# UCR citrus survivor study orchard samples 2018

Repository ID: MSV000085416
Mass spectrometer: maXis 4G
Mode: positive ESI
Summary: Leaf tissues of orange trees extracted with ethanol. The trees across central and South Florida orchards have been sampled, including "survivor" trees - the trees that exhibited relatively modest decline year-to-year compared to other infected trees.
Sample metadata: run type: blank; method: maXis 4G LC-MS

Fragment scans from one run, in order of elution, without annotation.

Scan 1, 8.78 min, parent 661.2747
peak(141.016, 18);
peak(230.926, 18);
peak(282.087, 19);
peak(334.118, 22);
peak(337.107, 19);
peak(342.970, 20);
peak(349.137, 23);
peak(403.190, 100);
peak(404.193, 28);
peak(417.122, 28)

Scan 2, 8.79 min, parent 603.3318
peak(81.031, 10);
peak(125.058, 7);
peak(229.084, 3);
peak(243.175, 14);
peak(244.180, 3);
peak(281.082, 8);
peak(345.240, 49);
peak(346.243, 13);
peak(349.140, 100);
peak(350.144, 9)

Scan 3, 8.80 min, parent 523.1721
peak(151.151, 7);
peak(163.152, 12);
peak(265.082, 100);
peak(266.081, 19);
peak(267.102, 18);
peak(272.068, 11);
peak(281.083, 23);
peak(299.091, 13);
peak(311.182, 9);
peak(411.139, 9)

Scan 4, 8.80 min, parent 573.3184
peak(81.032, 14);
peak(125.057, 27);
peak(181.128, 7);
peak(229.085, 9);
peak(243.171, 26);
peak(268.103, 7);
peak(343.048, 12);
peak(345.237, 46);
peak(346.255, 15);
peak(349.142, 100)

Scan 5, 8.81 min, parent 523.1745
peak(173.117, 11);
peak(265.083, 100);
peak(266.085, 37);
peak(267.106, 20);
peak(281.079, 32);
peak(297.050, 15);
peak(315.098, 10);
peak(362.114, 10);
peak(373.093, 12);
peak(424.089, 10)

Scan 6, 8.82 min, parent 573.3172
peak(95.086, 10);
peak(125.057, 22);
peak(239.070, 6);
peak(243.170, 16);
peak(285.170, 7);
peak(345.239, 50);
peak(346.248, 12);
peak(349.142, 100);
peak(350.144, 7);
peak(459.789, 7)

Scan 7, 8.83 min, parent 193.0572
peak(135.044, 73);
peak(143.028, 31);
peak(147.047, 23);
peak(150.023, 20);
peak(152.029, 39);
peak(161.035, 100);
peak(162.025, 26);
peak(170.040, 88);
peak(179.045, 30);
peak(190.063, 23)

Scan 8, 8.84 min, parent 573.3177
peak(81.030, 28);
peak(97.063, 10);
peak(125.057, 16);
peak(229.087, 10);
peak(243.170, 29);
peak(343.222, 11);
peak(345.237, 43);
peak(346.244, 14);
peak(349.141, 100);
peak(350.141, 11)

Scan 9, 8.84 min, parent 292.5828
peak(82.980, 5);
peak(203.096, 6);
peak(240.067, 6);
peak(249.229, 5);
peak(251.070, 100);
peak(252.073, 6);
peak(266.053, 5);
peak(268.063, 8);
peak(269.080, 17);
peak(290.081, 7)

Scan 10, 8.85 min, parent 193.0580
peak(106.023, 22);
peak(132.000, 25);
peak(135.045, 18);
peak(143.021, 36);
peak(152.032, 92);
peak(159.959, 19);
peak(161.035, 100);
peak(169.035, 19);
peak(170.038, 45);
peak(176.991, 24)

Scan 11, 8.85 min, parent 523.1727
peak(194.046, 12);
peak(260.103, 14);
peak(265.084, 100);
peak(266.090, 22);
peak(267.103, 33);
peak(280.131, 12);
peak(281.076, 68);
peak(282.076, 12);
peak(295.154, 11);
peak(299.095, 15)

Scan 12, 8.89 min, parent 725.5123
peak(183.047, 29);
peak(238.015, 23);
peak(335.125, 22);
peak(337.268, 36);
peak(346.246, 23);
peak(349.140, 25);
peak(403.206, 48);
peak(597.478, 24);
peak(599.512, 100);
peak(600.514, 42)

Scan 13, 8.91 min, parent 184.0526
peak(114.953, 30);
peak(116.000, 54);
peak(137.966, 59);
peak(157.013, 29);
peak(161.034, 100);
peak(162.099, 28);
peak(170.043, 55);
peak(178.058, 67);
peak(179.054, 91);
peak(182.060, 79)

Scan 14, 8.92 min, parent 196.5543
peak(115.030, 11);
peak(129.068, 11);
peak(134.019, 23);
peak(143.025, 25);
peak(152.030, 50);
peak(161.036, 71);
peak(170.042, 100);
peak(179.042, 14);
peak(191.053, 13);
peak(193.054, 15)

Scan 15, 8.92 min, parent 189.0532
peak(96.998, 12);
peak(128.045, 34);
peak(128.952, 17);
peak(132.051, 42);
peak(172.051, 21);
peak(175.066, 53);
peak(177.055, 30);
peak(183.065, 34);
peak(185.095, 33);
peak(189.054, 100)

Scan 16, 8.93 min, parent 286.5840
peak(93.068, 18);
peak(109.069, 19);
peak(130.889, 21);
peak(161.035, 20);
peak(201.027, 17);
peak(215.075, 18);
peak(229.088, 100);
peak(257.051, 17);
peak(266.069, 32);
peak(275.073, 68)

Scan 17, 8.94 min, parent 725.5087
peak(128.954, 18);
peak(148.997, 28);
peak(163.149, 21);
peak(299.094, 16);
peak(317.048, 17);
peak(403.196, 26);
peak(419.332, 16);
peak(459.191, 20);
peak(599.507, 100);
peak(600.514, 19)

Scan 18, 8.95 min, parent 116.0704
peak(115.964, 14);
peak(115.986, 6);
peak(116.072, 100)

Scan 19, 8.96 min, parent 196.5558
peak(134.018, 28);
peak(137.966, 17);
peak(143.025, 37);
peak(152.007, 17);
peak(152.033, 53);
peak(161.039, 100);
peak(170.043, 67);
peak(179.045, 47);
peak(182.054, 31);
peak(184.055, 29)

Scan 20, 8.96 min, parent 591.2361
peak(107.047, 12);
peak(251.068, 10);
peak(267.099, 10);
peak(268.127, 9);
peak(284.995, 10);
peak(345.242, 24);
peak(349.139, 100);
peak(350.150, 17);
peak(434.968, 10);
peak(437.203, 10)

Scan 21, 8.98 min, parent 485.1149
peak(130.999, 8);
peak(223.098, 13);
peak(229.102, 14);
peak(244.106, 8);
peak(255.064, 9);
peak(259.098, 52);
peak(369.105, 10);
peak(444.239, 10);
peak(483.240, 9);
peak(485.115, 100)

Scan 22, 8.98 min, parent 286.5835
peak(115.076, 17);
peak(152.028, 17);
peak(173.057, 14);
peak(199.038, 15);
peak(222.201, 16);
peak(229.091, 20);
peak(243.881, 14);
peak(264.118, 17);
peak(266.066, 56);
peak(275.072, 100)

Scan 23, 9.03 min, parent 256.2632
peak(201.053, 19);
peak(203.032, 16);
peak(205.049, 20);
peak(213.055, 11);
peak(217.048, 12);
peak(227.070, 37);
peak(229.050, 100);
peak(243.065, 9);
peak(244.072, 18);
peak(256.264, 99)

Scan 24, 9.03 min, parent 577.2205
peak(139.077, 5);
peak(244.177, 10);
peak(289.041, 4);
peak(317.212, 6);
peak(319.187, 4);
peak(334.069, 7);
peak(345.241, 5);
peak(346.248, 11);
peak(349.142, 100);
peak(350.146, 13)

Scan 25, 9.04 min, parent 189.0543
peak(130.063, 73);
peak(131.002, 44);
peak(131.050, 43);
peak(148.068, 36);
peak(158.028, 49);
peak(172.081, 56);
peak(174.062, 63);
peak(176.048, 44);
peak(189.058, 100)

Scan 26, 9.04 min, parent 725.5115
peak(148.999, 27);
peak(177.164, 24);
peak(301.098, 30);
peak(329.054, 24);
peak(334.125, 27);
peak(403.190, 100);
peak(404.192, 31);
peak(599.509, 98);
peak(600.505, 67);
peak(616.056, 28)

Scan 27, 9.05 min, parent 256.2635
peak(189.055, 13);
peak(201.055, 13);
peak(205.047, 12);
peak(213.052, 11);
peak(217.047, 15);
peak(227.070, 26);
peak(229.049, 90);
peak(243.065, 17);
peak(244.070, 15);
peak(256.263, 100)

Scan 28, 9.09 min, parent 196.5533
peak(81.071, 12);
peak(106.025, 15);
peak(124.032, 15);
peak(152.032, 57);
peak(155.061, 17);
peak(161.035, 90);
peak(170.041, 100);
peak(176.039, 15);
peak(182.053, 23);
peak(194.054, 12)

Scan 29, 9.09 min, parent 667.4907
peak(148.080, 16);
peak(163.146, 15);
peak(243.174, 30);
peak(295.116, 10);
peak(345.243, 100);
peak(346.251, 20);
peak(349.142, 49);
peak(350.139, 33);
peak(384.718, 10);
peak(429.122, 11)

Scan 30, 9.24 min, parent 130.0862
peak(83.999, 8);
peak(84.080, 35);
peak(88.004, 15);
peak(130.088, 100)
